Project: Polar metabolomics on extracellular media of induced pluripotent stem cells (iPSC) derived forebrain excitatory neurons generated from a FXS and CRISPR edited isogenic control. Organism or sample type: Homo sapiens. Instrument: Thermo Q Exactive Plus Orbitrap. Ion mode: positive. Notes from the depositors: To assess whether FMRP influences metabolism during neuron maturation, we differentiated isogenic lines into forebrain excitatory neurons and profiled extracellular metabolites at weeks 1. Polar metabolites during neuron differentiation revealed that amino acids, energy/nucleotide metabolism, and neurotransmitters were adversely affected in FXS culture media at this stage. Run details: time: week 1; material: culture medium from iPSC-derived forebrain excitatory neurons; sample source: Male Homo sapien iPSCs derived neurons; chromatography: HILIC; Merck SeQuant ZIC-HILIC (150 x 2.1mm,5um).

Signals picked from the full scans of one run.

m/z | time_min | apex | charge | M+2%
196.080 | 2.73 | 4.2e4 | - | -
156.991 | 2.75 | 4.8e5 | - | -
140.082 | 2.75 | 4.7e5 | - | -
203.121 | 2.75 | 4.3e5 | 1 | -
168.138 | 2.75 | 3.7e5 | - | -
111.056 | 2.75 | 3.6e5 | - | -
158.154 | 2.75 | 3.5e5 | - | -
155.154 | 2.75 | 3.4e5 | - | -
202.180 | 2.75 | 3.2e5 | - | -
137.082 | 2.75 | 3.2e5 | - | -
145.134 | 2.75 | 2.7e5 | - | -
222.116 | 2.75 | 2.3e5 | - | -
152.082 | 2.75 | 2.3e5 | - | -
146.118 | 2.75 | 2.3e5 | - | -
241.154 | 2.75 | 2.0e5 | - | -
98.985 | 2.75 | 1.6e5 | - | -
155.118 | 2.75 | 1.4e5 | - | -
161.096 | 2.75 | 1.4e5 | - | -
102.067 | 2.75 | 1.2e5 | - | -
193.108 | 2.75 | 1.2e5 | - | -
118.091 | 2.75 | 1.2e5 | - | -
117.066 | 2.75 | 1.1e5 | - | -
123.081 | 2.75 | 1.0e5 | - | -
167.118 | 2.75 | 1.0e5 | - | -
185.128 | 2.75 | 1.0e5 | - | -
131.082 | 2.75 | 9.6e4 | - | -
170.165 | 2.75 | 9.4e4 | - | -
155.093 | 2.75 | 9.0e4 | - | -
141.077 | 2.75 | 9.0e4 | - | -
236.073 | 2.75 | 8.5e4 | - | -
142.098 | 2.75 | 8.4e4 | - | -
183.149 | 2.75 | 7.9e4 | - | -
257.149 | 2.75 | 7.5e4 | - | -
209.103 | 2.75 | 7.5e4 | - | -
206.154 | 2.75 | 7.4e4 | - | -
156.102 | 2.75 | 7.1e4 | - | -
318.077 | 2.75 | 7.1e4 | - | -
416.374 | 2.75 | 7.0e4 | - | -
210.134 | 2.75 | 6.9e4 | - | -
183.088 | 2.75 | 6.8e4 | - | -
